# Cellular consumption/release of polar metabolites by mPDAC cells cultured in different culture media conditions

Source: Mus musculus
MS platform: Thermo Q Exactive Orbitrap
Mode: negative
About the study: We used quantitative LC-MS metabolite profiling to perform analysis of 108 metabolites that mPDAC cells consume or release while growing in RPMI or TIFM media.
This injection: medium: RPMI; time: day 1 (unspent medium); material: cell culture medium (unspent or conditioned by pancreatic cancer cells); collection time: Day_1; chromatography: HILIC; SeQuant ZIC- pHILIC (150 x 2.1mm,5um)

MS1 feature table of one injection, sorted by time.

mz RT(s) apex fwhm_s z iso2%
212.056 573 6.9e4 9 - -
335.017 573 6.0e4 8 - -
173.959 573 3.7e4 18 - -
85.205 573 2.5e4 8 - -
140.835 573 2.3e4 8 - -
141.992 574 9.6e4 18 - -
142.997 574 7.7e4 22 - -
464.099 574 7.4e4 21 - -
332.099 574 7.0e4 8 - -
662.393 574 6.2e4 23 - -
94.990 574 5.7e4 28 - -
277.035 574 5.6e4 18 - -
316.137 574 5.4e4 13 - -
256.238 574 4.2e4 9 - -
179.078 574 3.7e4 11 - -
149.317 574 3.7e4 38 - -
154.948 574 3.3e4 21 - -
289.052 574 2.8e4 7 - -
80.966 574 2.3e4 8 - -
125.025 576 2.2e5 25 - -
96.985 576 1.1e5 19 - -
445.086 576 1.0e5 18 - -
541.074 576 5.7e4 14 - -
163.051 576 5.5e4 28 - -
99.046 576 4.6e4 34 - -
90.031 576 3.7e4 13 - -
115.966 576 3.6e4 5 - -
73.602 576 3.3e4 26 - -
166.995 576 3.3e4 31 - -
293.178 576 3.2e4 18 - -
78.766 576 1.9e4 15 - -
166.056 577 1.6e5 43 - -
276.104 577 9.8e4 15 - -
214.995 577 7.3e4 11 - -
195.081 577 6.3e4 12 - -
523.377 577 5.4e4 6 - -
90.019 577 3.7e4 31 - -
278.984 577 3.6e4 22 - -
156.983 577 2.9e4 9 - -
105.986 577 2.7e4 16 - -
75.796 577 2.5e4 11 - -
103.898 577 2.2e4 6 - -
105.039 578 1.8e5 27 - -
83.014 578 1.1e5 6 - -
91.029 578 7.2e4 20 - -
206.057 578 5.8e4 26 - -
569.155 578 5.3e4 20 - -
88.041 578 5.1e4 13 - -
586.761 578 3.8e4 29 - -
256.742 578 3.3e4 12 - -
85.190 578 2.7e4 12 - -
381.104 579 2.1e5 14 1 -
201.040 579 1.8e5 22 - -
144.039 579 1.7e5 27 - -
179.065 579 1.0e5 9 - -
165.042 579 7.5e4 11 - -
321.083 579 7.5e4 12 - -
73.030 579 6.2e4 53 - -
275.120 579 5.0e4 13 - -
284.034 579 4.7e4 22 - -
463.839 579 4.3e4 19 - -
86.034 579 3.5e4 13 - -
127.898 579 3.3e4 6 - -
115.961 579 3.3e4 7 - -
206.192 579 3.3e4 8 - -
115.922 579 2.9e4 13 - -
119.313 579 2.6e4 11 - -
179.051 580 1.5e5 21 - -
153.018 580 1.2e5 18 - -
245.030 580 7.6e4 18 - -
179.047 580 5.7e4 15 - -
552.195 580 4.4e4 13 - -
876.379 580 3.0e4 7 - -
85.187 580 2.7e4 9 - -
74.224 580 2.4e4 13 - -
113.812 580 2.0e4 8 - -
204.058 582 1.4e5 27 - -
194.047 582 1.2e5 11 - -
149.056 582 1.1e5 27 - -
239.025 582 1.1e5 25 - -
662.409 582 4.4e4 11 - -
463.548 582 3.7e4 8 - -
260.995 582 3.5e4 9 - -
85.188 582 3.4e4 23 - -
74.205 582 2.9e4 14 - -
127.052 583 1.8e5 4 - -
75.009 583 1.4e5 28 - -
83.014 583 1.4e5 11 - -
150.050 583 6.4e4 26 - -
97.030 583 6.1e4 25 - -
299.100 583 5.4e4 39 - -
335.048 583 4.9e4 5 - -
263.054 583 3.8e4 8 - -
124.002 583 3.3e4 21 - -
211.733 583 3.3e4 40 - -
102.876 583 2.6e4 15 - -
79.106 583 2.3e4 21 - -
225.063 584 1.3e5 24 - -
347.110 584 1.2e5 9 - -
115.041 584 1.0e5 22 - -
